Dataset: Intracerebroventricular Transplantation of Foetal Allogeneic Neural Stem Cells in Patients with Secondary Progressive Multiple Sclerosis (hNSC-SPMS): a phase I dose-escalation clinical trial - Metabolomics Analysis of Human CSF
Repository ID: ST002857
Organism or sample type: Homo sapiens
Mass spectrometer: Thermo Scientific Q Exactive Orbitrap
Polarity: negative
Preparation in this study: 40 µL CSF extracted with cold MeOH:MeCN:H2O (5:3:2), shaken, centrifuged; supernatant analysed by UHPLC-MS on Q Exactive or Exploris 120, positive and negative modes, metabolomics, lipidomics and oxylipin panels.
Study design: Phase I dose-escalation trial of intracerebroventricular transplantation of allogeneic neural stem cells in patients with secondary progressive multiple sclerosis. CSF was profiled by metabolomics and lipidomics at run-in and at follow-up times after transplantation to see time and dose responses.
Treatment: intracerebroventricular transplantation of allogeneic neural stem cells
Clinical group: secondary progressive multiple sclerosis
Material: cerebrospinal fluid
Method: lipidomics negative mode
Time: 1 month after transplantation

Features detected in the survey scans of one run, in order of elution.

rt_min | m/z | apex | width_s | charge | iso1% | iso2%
2.49 | 177.1024 | 3.4e4 | 3 | - | - | -
2.49 | 138.0548 | 2.5e4 | 3 | - | - | -
2.49 | 161.0709 | 2.1e4 | 3 | - | - | -
2.49 | 463.0954 | 8.3e4 | 7 | - | - | -
2.49 | 435.0082 | 2.7e4 | 3 | - | - | -
2.49 | 219.1129 | 2.5e4 | 2 | - | - | -
2.49 | 125.0707 | 1.8e4 | 4 | - | - | -
2.50 | 305.1976 | 6.6e4 | 7 | - | - | -
2.51 | 253.0748 | 7.8e4 | 3 | - | - | -
2.51 | 493.0694 | 6.2e4 | 6 | - | - | -
2.51 | 615.0732 | 4.1e4 | 2 | - | - | -
2.51 | 239.1404 | 4.0e4 | 3 | - | - | -
2.51 | 192.9805 | 3.3e4 | 11 | - | - | -
2.51 | 167.0897 | 2.3e4 | 4 | - | - | -
2.52 | 313.0424 | 8.1e4 | 4 | - | - | -
2.52 | 407.0859 | 7.7e4 | 5 | - | - | -
2.52 | 567.0885 | 6.6e4 | 3 | - | - | -
2.53 | 748.1452 | 7.0e4 | 9 | - | - | -
2.56 | 355.9986 | 1.1e5 | 13 | - | - | -
2.56 | 242.1757 | 9.5e4 | 14 | - | - | -
2.56 | 185.1540 | 8.2e4 | 22 | - | - | -
2.56 | 849.2200 | 7.3e4 | 7 | - | - | -
2.56 | 210.0661 | 6.2e4 | 8 | - | - | -
2.58 | 242.0384 | 8.4e4 | 15 | - | - | -
2.58 | 578.0549 | 7.5e4 | 3 | - | - | -
2.59 | 269.2122 | 1.1e5 | 92 | - | - | -
2.59 | 253.2170 | 1.1e5 | 10 | - | - | -
2.59 | 460.8457 | 9.7e4 | 8 | - | - | -
2.59 | 243.0356 | 9.0e4 | 14 | - | - | -
2.59 | 227.0039 | 8.8e4 | 20 | - | - | -
2.59 | 407.2652 | 7.8e4 | 21 | - | - | -
2.59 | 166.0464 | 7.3e4 | 7 | - | - | -
2.59 | 303.0032 | 4.8e4 | 4 | - | - | -
2.59 | 207.1132 | 4.0e4 | 4 | - | - | -
2.60 | 433.0116 | 1.1e5 | 36 | - | - | -
2.60 | 271.0130 | 8.0e4 | 12 | - | - | -
2.60 | 168.0363 | 7.5e4 | 6 | - | - | -
2.60 | 168.0400 | 7.3e4 | 6 | - | - | -
2.60 | 526.0913 | 6.1e4 | 9 | - | - | -
2.61 | 910.1879 | 8.6e4 | 7 | - | - | -
2.61 | 674.1487 | 7.5e4 | 3 | - | - | -
2.63 | 226.0067 | 1.1e5 | 30 | - | - | -
2.63 | 614.0762 | 6.8e4 | 5 | - | - | -
2.63 | 508.0306 | 6.8e4 | 7 | - | - | -
2.63 | 141.0658 | 4.4e4 | 6 | - | - | -
2.64 | 417.3226 | 1.0e5 | 4 | - | - | -
2.64 | 598.0809 | 9.5e4 | 8 | - | - | -
2.64 | 223.1223 | 9.1e4 | 3 | - | - | -
2.64 | 316.0579 | 8.2e4 | 22 | - | - | -
2.64 | 171.1017 | 4.0e4 | 14 | - | - | -
2.64 | 493.0685 | 6.3e4 | 7 | - | - | -
2.64 | 269.1512 | 6.2e4 | 6 | - | - | -
2.64 | 151.0866 | 4.8e4 | 10 | - | - | -
2.66 | 212.1288 | 6.0e4 | 8 | - | - | -
2.66 | 311.1691 | 7.4e4 | 6 | - | - | -
2.66 | 176.0820 | 3.8e4 | 6 | - | - | -
2.67 | 699.0756 | 9.3e4 | 4 | - | - | -
2.67 | 579.0694 | 7.8e4 | 6 | - | - | -
2.67 | 148.0757 | 7.1e4 | 79 | - | - | -
2.67 | 279.2333 | 6.8e4 | 6 | - | - | -
2.67 | 170.0812 | 3.4e4 | 5 | - | - | -
2.68 | 1001.2156 | 1.1e5 | 5 | 1 | 94 | -
2.68 | 656.1238 | 8.8e4 | 7 | - | - | -
2.68 | 1004.2160 | 7.3e4 | 4 | - | - | -
2.68 | 661.0246 | 4.2e4 | 4 | - | - | -
2.69 | 232.9241 | 1.1e5 | 10 | - | - | -
2.69 | 333.1382 | 9.3e4 | 10 | - | - | -
2.70 | 655.4218 | 1.1e5 | 7 | - | - | -
2.70 | 209.1288 | 5.9e4 | 6 | - | - | -
2.70 | 202.9867 | 4.8e4 | 10 | - | - | -
2.70 | 391.2963 | 4.5e4 | 3 | - | - | -
2.72 | 228.1599 | 1.1e5 | 21 | - | - | -
2.72 | 305.9637 | 1.1e5 | 7 | - | - | -
2.72 | 274.9720 | 9.5e4 | 8 | - | - | -
2.72 | 421.0477 | 7.8e4 | 11 | - | - | -
2.72 | 306.9609 | 7.5e4 | 8 | - | - | -
2.74 | 999.2576 | 1.1e5 | 12 | - | - | -
2.74 | 430.0174 | 8.7e4 | 11 | - | - | -
2.74 | 312.5055 | 4.6e4 | 6 | - | - | -
2.74 | 159.9476 | 2.9e4 | 5 | - | - | -
2.75 | 225.3771 | 1.1e5 | 8 | - | - | -
2.75 | 598.1303 | 1.1e5 | 6 | - | - | -
2.75 | 429.0197 | 1.1e5 | 4 | - | - | -
2.75 | 179.9042 | 9.7e4 | 10 | - | - | -
2.75 | 297.5812 | 8.6e4 | 8 | - | - | -
2.75 | 223.1448 | 8.6e4 | 26 | - | - | -
2.75 | 390.3125 | 7.6e4 | 17 | - | - | -
2.75 | 224.6760 | 7.2e4 | 6 | - | - | -
2.75 | 164.8204 | 4.1e4 | 6 | - | - | -
2.75 | 173.0242 | 3.1e4 | 10 | - | - | -
2.77 | 733.0654 | 1.2e5 | 9 | - | - | -
2.77 | 1284.2409 | 9.2e4 | 3 | - | - | -
2.77 | 168.0399 | 5.4e4 | 7 | - | - | -
2.78 | 432.0328 | 1.1e5 | 11 | - | - | -
2.78 | 433.0293 | 1.1e5 | 8 | - | - | -
2.78 | 313.6568 | 1.1e5 | 9 | - | - | -
2.78 | 737.0945 | 1.1e5 | 5 | - | - | -
2.78 | 659.0265 | 1.1e5 | 14 | - | - | -
2.78 | 371.1205 | 1.0e5 | 7 | - | - | -
2.78 | 1213.2003 | 9.1e4 | 6 | - | - | -
2.78 | 391.0195 | 8.1e4 | 7 | - | - | -
2.78 | 436.2063 | 6.9e4 | 7 | - | - | -
2.78 | 190.0977 | 5.4e4 | 11 | - | - | -
2.78 | 193.0977 | 3.8e4 | 10 | - | - | -
2.79 | 804.1063 | 6.1e4 | 7 | - | - | -
2.80 | 311.2956 | 1.1e5 | 3 | - | - | -
2.80 | 670.1209 | 8.1e4 | 5 | - | - | -
2.80 | 390.3127 | 7.5e4 | 5 | - | - | -
2.81 | 163.0866 | 6.4e4 | 24 | - | - | -
2.82 | 685.1153 | 1.1e5 | 3 | - | - | -
2.82 | 613.0754 | 9.9e4 | 11 | - | - | -
2.82 | 319.0342 | 9.6e4 | 13 | - | - | -
2.82 | 477.2490 | 8.6e4 | 22 | - | - | -
2.82 | 391.2959 | 7.9e4 | 3 | - | - | -
2.82 | 148.0758 | 5.8e4 | 46 | - | - | -
2.82 | 283.0289 | 4.8e4 | 5 | - | - | -
2.84 | 983.2059 | 1.2e5 | 13 | - | - | -
2.86 | 269.1511 | 6.5e4 | 42 | - | - | -
2.88 | 226.9867 | 1.1e5 | 10 | - | - | -
2.88 | 159.9746 | 5.0e4 | 34 | - | - | -
2.89 | 242.1759 | 1.1e5 | 8 | - | - | -
2.89 | 511.1172 | 1.1e5 | 6 | - | - | -
2.89 | 565.1642 | 9.1e4 | 8 | - | - | -
2.89 | 343.0530 | 8.9e4 | 10 | - | - | -
2.89 | 157.0972 | 7.3e4 | 8 | - | - | -
2.89 | 283.9943 | 6.4e4 | 5 | - | - | -
2.89 | 212.1288 | 6.3e4 | 8 | - | - | -
2.89 | 178.0978 | 5.7e4 | 58 | - | - | -
2.89 | 168.1019 | 5.1e4 | 5 | - | - | -
2.90 | 529.1036 | 1.1e5 | 9 | - | - | -
2.91 | 526.1102 | 8.8e4 | 19 | - | - | -
2.91 | 340.0016 | 8.7e4 | 10 | - | - | -
2.91 | 243.0532 | 7.3e4 | 4 | - | - | -
2.91 | 311.1690 | 6.0e4 | 10 | - | - | -
2.91 | 168.0400 | 4.8e4 | 12 | - | - | -
2.93 | 222.6837 | 7.4e4 | 4 | - | - | -
2.93 | 355.0327 | 7.4e4 | 6 | - | - | -
2.94 | 999.2584 | 1.1e5 | 5 | 1 | 74 | -
2.94 | 1115.2122 | 9.3e4 | 3 | - | - | -
2.94 | 407.2652 | 7.8e4 | 5 | - | - | -
2.94 | 805.1598 | 7.6e4 | 5 | - | - | -
2.94 | 166.0465 | 6.3e4 | 2 | - | - | -
2.94 | 297.5807 | 5.0e4 | 4 | - | - | -
2.94 | 151.0501 | 4.3e4 | 4 | - | - | -
2.95 | 313.6562 | 7.0e4 | 4 | - | - | -
2.95 | 181.0976 | 5.6e4 | 46 | - | - | -
2.95 | 164.8207 | 5.2e4 | 3 | - | - | -
2.95 | 163.0606 | 4.2e4 | 9 | - | - | -
2.95 | 202.0290 | 4.2e4 | 10 | - | - | -
2.96 | 673.1503 | 8.3e4 | 8 | - | - | -
2.96 | 164.8182 | 7.0e4 | 8 | - | - | -
2.96 | 195.1132 | 5.1e4 | 7 | - | - | -
2.96 | 656.0683 | 4.7e4 | 4 | - | - | -
2.96 | 238.6728 | 4.4e4 | 3 | - | - | -
2.96 | 148.8181 | 4.1e4 | 4 | - | - | -
2.96 | 198.1129 | 3.3e4 | 2 | - | - | -
2.96 | 659.0262 | 8.0e4 | 5 | - | - | -
2.96 | 660.0277 | 5.8e4 | 3 | - | - | -
2.96 | 661.0258 | 5.4e4 | 3 | - | - | -
2.96 | 248.1403 | 3.9e4 | 2 | - | - | -
2.96 | 179.0817 | 3.0e4 | 3 | - | - | -
2.96 | 143.0701 | 2.7e4 | 3 | - | - | -
2.97 | 823.1159 | 1.0e5 | 9 | - | - | -
2.97 | 164.0821 | 5.7e4 | 42 | - | - | -
2.97 | 614.0762 | 5.5e4 | 3 | - | - | -
2.97 | 283.7606 | 5.3e4 | 2 | - | - | -
2.97 | 149.1978 | 5.2e4 | 5 | - | - | -
2.97 | 239.4443 | 5.1e4 | 3 | - | - | -
2.97 | 179.0557 | 4.4e4 | 21 | - | - | -
2.97 | 221.1293 | 3.8e4 | 37 | - | - | -
2.97 | 191.9831 | 3.6e4 | 2 | - | - | -
2.97 | 152.0706 | 3.4e4 | 4 | - | - | -
2.97 | 201.9360 | 3.4e4 | 5 | - | - | -
2.98 | 519.8398 | 1.0e5 | 9 | - | - | -
2.98 | 613.0758 | 6.2e4 | 3 | - | - | -
2.98 | 209.1291 | 5.0e4 | 50 | - | - | -
2.98 | 339.3266 | 4.2e4 | 5 | - | - | -
2.98 | 286.1665 | 3.7e4 | 42 | - | - | -
2.98 | 224.1402 | 2.8e4 | 5 | - | - | -
2.98 | 157.0345 | 2.3e4 | 5 | - | - | -
2.99 | 833.0819 | 4.4e4 | 3 | - | - | -
2.99 | 711.1656 | 3.3e4 | 6 | - | - | -
2.99 | 598.1552 | 2.9e4 | 3 | - | - | -
3.00 | 222.1245 | 4.1e4 | 42 | - | - | -
3.00 | 552.1132 | 3.5e4 | 6 | - | - | -
3.00 | 193.0977 | 3.4e4 | 3 | - | - | -
3.00 | 157.0610 | 2.9e4 | 80 | - | - | -
3.01 | 571.1118 | 7.7e4 | 7 | 1 | 59 | 64
3.01 | 641.1069 | 6.2e4 | 9 | - | - | -
3.01 | 895.4051 | 4.7e4 | 4 | - | - | -
3.01 | 376.0422 | 4.6e4 | 7 | - | - | -
3.01 | 405.0898 | 2.9e4 | 6 | - | - | -
3.01 | 130.0399 | 2.3e4 | 40 | - | - | -
3.02 | 772.1166 | 6.3e4 | 8 | - | - | -
3.02 | 305.9639 | 5.9e4 | 9 | - | - | -
3.02 | 725.1260 | 4.0e4 | 9 | - | - | -
3.02 | 694.1248 | 3.5e4 | 6 | - | - | -
3.02 | 512.0620 | 3.5e4 | 4 | - | - | -
3.02 | 139.0866 | 2.7e4 | 38 | - | - | -
3.02 | 1209.2451 | 2.4e4 | 5 | - | - | -
